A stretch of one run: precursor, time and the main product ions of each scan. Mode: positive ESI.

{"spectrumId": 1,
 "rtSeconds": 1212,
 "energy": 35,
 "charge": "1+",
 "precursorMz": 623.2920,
 "mz_array": [411.206,442.531,443.208,523.384,533.008,558.951,579.058,591.237,604.614,605.287],
 "intensity_array": [0.67,0.16,0.17,0.17,0.17,0.73,0.59,0.27,0.66,1.00]}

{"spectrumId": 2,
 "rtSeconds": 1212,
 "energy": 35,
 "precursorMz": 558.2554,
 "mz_array": [456.493,462.236,465.747,471.528,503.467,509.441,513.396,514.212,546.499,547.142],
 "intensity_array": [0.12,0.82,0.13,1.00,0.12,0.07,0.08,0.08,0.15,0.12]}

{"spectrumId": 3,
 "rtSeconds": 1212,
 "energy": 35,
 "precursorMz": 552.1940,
 "mz_array": [181.142,209.107,269.033],
 "intensity_array": [0.48,0.06,1.00]}

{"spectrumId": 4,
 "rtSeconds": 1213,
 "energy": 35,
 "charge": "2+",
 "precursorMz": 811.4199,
 "mz_array": [666.055,679.795,680.529,722.671,736.353,737.124,788.131,1065.476,1164.525,1165.494],
 "intensity_array": [0.24,0.42,0.48,0.21,0.88,1.00,0.31,0.14,0.31,0.16]}

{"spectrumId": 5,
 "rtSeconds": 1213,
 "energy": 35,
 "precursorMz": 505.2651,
 "mz_array": [325.129,343.073,385.061,459.210,461.215,469.304,473.020,487.032,489.091,496.052],
 "intensity_array": [0.21,0.32,0.19,0.17,0.30,0.20,0.38,1.00,0.38,0.20]}

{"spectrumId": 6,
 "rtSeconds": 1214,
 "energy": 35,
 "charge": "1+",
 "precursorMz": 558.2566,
 "mz_array": [252.285,456.376,461.705,462.384,471.523,503.243,514.260,537.268,546.193,547.017],
 "intensity_array": [0.07,0.14,0.13,0.79,1.00,0.20,0.07,0.09,0.07,0.29]}

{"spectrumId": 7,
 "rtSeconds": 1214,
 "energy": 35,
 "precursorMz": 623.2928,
 "mz_array": [379.102,411.342,461.093,537.239,551.547,579.348,587.186,591.204,605.136,607.688],
 "intensity_array": [0.18,0.82,0.22,0.47,0.17,0.28,0.20,0.25,1.00,0.63]}

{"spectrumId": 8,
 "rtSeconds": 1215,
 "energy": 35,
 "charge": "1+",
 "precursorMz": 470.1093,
 "mz_array": [219.168,341.075,348.109,380.051,451.995],
 "intensity_array": [0.16,0.07,1.00,0.26,0.20]}

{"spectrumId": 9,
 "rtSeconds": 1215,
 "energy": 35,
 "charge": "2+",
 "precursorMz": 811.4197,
 "mz_array": [666.049,679.822,680.546,736.302,736.915,737.533,788.068,1065.533,1164.533,1165.598],
 "intensity_array": [0.20,0.47,0.54,1.00,0.86,0.27,0.23,0.16,0.27,0.15]}

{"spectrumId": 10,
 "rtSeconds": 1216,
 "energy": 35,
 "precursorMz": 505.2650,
 "mz_array": [343.194,384.874,415.205,424.217,459.163,473.070,487.070,488.260,489.043,490.302],
 "intensity_array": [0.13,0.12,0.14,0.11,0.12,0.52,1.00,0.24,0.17,0.10]}

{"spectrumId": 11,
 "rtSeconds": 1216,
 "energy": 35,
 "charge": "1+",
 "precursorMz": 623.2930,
 "mz_array": [375.207,411.194,537.140,558.907,579.047,587.077,591.298,604.604,605.322,611.003],
 "intensity_array": [0.33,0.59,0.35,0.48,0.44,0.20,0.29,0.62,1.00,0.16]}

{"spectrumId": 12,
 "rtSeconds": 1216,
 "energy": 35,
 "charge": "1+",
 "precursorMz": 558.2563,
 "mz_array": [252.212,456.313,462.300,465.674,503.137,514.153,537.556,540.251,546.277,547.079],
 "intensity_array": [0.11,0.21,1.00,0.14,0.18,0.08,0.12,0.13,0.16,0.18]}

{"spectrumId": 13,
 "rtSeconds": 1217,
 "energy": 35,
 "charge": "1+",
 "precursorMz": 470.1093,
 "mz_array": [219.190,341.113,348.107,380.092,452.016],
 "intensity_array": [0.11,0.05,1.00,0.17,0.09]}

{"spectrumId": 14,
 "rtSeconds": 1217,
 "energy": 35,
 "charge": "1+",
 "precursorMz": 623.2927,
 "mz_array": [287.012,375.148,411.297,537.176,559.081,579.183,587.291,591.263,604.387,605.100],
 "intensity_array": [0.21,0.27,0.67,0.29,0.40,0.45,0.20,0.28,0.48,1.00]}

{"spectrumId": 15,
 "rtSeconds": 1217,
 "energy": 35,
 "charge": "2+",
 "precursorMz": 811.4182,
 "mz_array": [666.024,680.122,680.987,722.580,736.596,737.472,787.835,788.602,1164.627,1165.557],
 "intensity_array": [0.12,0.49,0.10,0.12,1.00,0.19,0.09,0.11,0.17,0.08]}

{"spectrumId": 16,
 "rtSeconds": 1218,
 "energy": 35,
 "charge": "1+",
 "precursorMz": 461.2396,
 "mz_array": [281.200,299.176,315.287,329.150,379.701,428.135,430.017,436.681,442.990,445.077],
 "intensity_array": [0.06,0.16,0.11,0.04,0.05,0.04,0.21,0.05,1.00,0.17]}

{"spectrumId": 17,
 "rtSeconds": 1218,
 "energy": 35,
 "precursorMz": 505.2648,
 "mz_array": [343.145,366.267,390.132,419.248,445.177,447.211,460.185,473.218,487.140,489.292],
 "intensity_array": [0.37,0.16,0.16,0.26,0.13,0.13,0.22,0.42,1.00,0.30]}

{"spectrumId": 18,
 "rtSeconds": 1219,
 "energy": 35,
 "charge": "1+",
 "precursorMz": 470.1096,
 "mz_array": [219.145,348.132,380.093,452.041],
 "intensity_array": [0.09,1.00,0.12,0.08]}

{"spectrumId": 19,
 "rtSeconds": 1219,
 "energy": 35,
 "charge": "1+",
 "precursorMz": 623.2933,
 "mz_array": [375.243,379.227,411.307,537.177,542.214,559.028,586.530,591.347,605.084,607.400],
 "intensity_array": [0.34,0.13,0.94,0.15,0.20,0.33,0.18,0.25,1.00,0.14]}

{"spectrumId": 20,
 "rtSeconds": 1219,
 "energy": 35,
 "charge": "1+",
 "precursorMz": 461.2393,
 "mz_array": [299.176,315.222,329.068,379.821,428.079,430.029,442.969,444.355,445.015,451.514],
 "intensity_array": [0.16,0.09,0.12,0.08,0.08,0.16,1.00,0.05,0.17,0.06]}

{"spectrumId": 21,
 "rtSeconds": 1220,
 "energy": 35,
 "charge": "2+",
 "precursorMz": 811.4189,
 "mz_array": [680.100,681.084,722.637,736.598,737.490,787.945,788.740,1164.566,1165.612,1221.566],
 "intensity_array": [0.49,0.08,0.13,1.00,0.20,0.12,0.11,0.19,0.12,0.08]}

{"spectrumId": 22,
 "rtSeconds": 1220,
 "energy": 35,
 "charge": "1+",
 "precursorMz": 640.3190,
 "mz_array": [195.165,213.151,230.985,248.967,389.091,407.253,425.056,442.380,442.986,460.882],
 "intensity_array": [0.24,0.34,0.17,0.26,0.16,0.45,0.44,0.26,1.00,0.71]}

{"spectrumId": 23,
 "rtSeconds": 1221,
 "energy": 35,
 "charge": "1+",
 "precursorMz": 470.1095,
 "mz_array": [219.204,348.067,380.107,452.039],
 "intensity_array": [0.08,1.00,0.08,0.08]}

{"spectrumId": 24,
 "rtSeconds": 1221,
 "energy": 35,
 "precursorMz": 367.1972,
 "mz_array": [205.051,221.183,261.218,313.186,321.014,323.086,331.300,348.392,349.201,350.909],
 "intensity_array": [0.43,0.31,0.18,0.20,0.23,0.21,0.19,0.58,1.00,0.17]}

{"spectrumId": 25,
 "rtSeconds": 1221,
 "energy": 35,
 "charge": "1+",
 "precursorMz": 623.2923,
 "mz_array": [411.188,425.070,461.299,532.836,558.961,587.053,591.317,604.410,605.253,607.971],
 "intensity_array": [0.87,0.23,0.20,0.22,0.49,0.25,0.31,0.36,1.00,0.19]}

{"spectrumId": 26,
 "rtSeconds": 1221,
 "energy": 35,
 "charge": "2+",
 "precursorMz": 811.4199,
 "mz_array": [666.042,680.122,680.960,723.113,736.644,737.580,787.821,788.596,1164.601,1165.551],
 "intensity_array": [0.10,0.42,0.09,0.10,1.00,0.16,0.08,0.10,0.16,0.09]}

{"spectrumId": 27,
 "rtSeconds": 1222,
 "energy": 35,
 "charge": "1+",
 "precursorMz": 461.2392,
 "mz_array": [299.224,315.324,329.161,413.926,417.165,428.028,429.996,442.893,444.968,451.746],
 "intensity_array": [0.13,0.12,0.14,0.06,0.05,0.07,0.20,1.00,0.15,0.10]}

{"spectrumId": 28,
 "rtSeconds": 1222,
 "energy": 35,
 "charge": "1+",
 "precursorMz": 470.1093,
 "mz_array": [219.128,340.918,348.123,380.153,451.976],
 "intensity_array": [0.10,0.06,1.00,0.13,0.08]}

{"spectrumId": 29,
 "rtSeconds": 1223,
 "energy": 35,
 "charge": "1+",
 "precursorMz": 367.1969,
 "mz_array": [204.913,221.140,307.110,321.037,323.089,325.899,330.396,348.381,349.198,350.860],
 "intensity_array": [0.28,0.83,0.23,0.34,0.25,0.21,0.24,0.37,1.00,0.48]}

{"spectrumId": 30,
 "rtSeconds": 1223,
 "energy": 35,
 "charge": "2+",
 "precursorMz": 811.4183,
 "mz_array": [666.475,679.897,680.623,722.608,736.414,737.053,788.146,1065.463,1164.561,1165.552],
 "intensity_array": [0.13,0.50,0.46,0.21,1.00,0.84,0.27,0.13,0.24,0.20]}

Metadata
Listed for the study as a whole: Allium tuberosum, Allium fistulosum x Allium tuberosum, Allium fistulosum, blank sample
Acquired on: LTQ-FT (Thermo Fisher Scientific)
Sample: cultivar: Kinumidori; organism: Allium tuberosum; tissue: leaf
Project: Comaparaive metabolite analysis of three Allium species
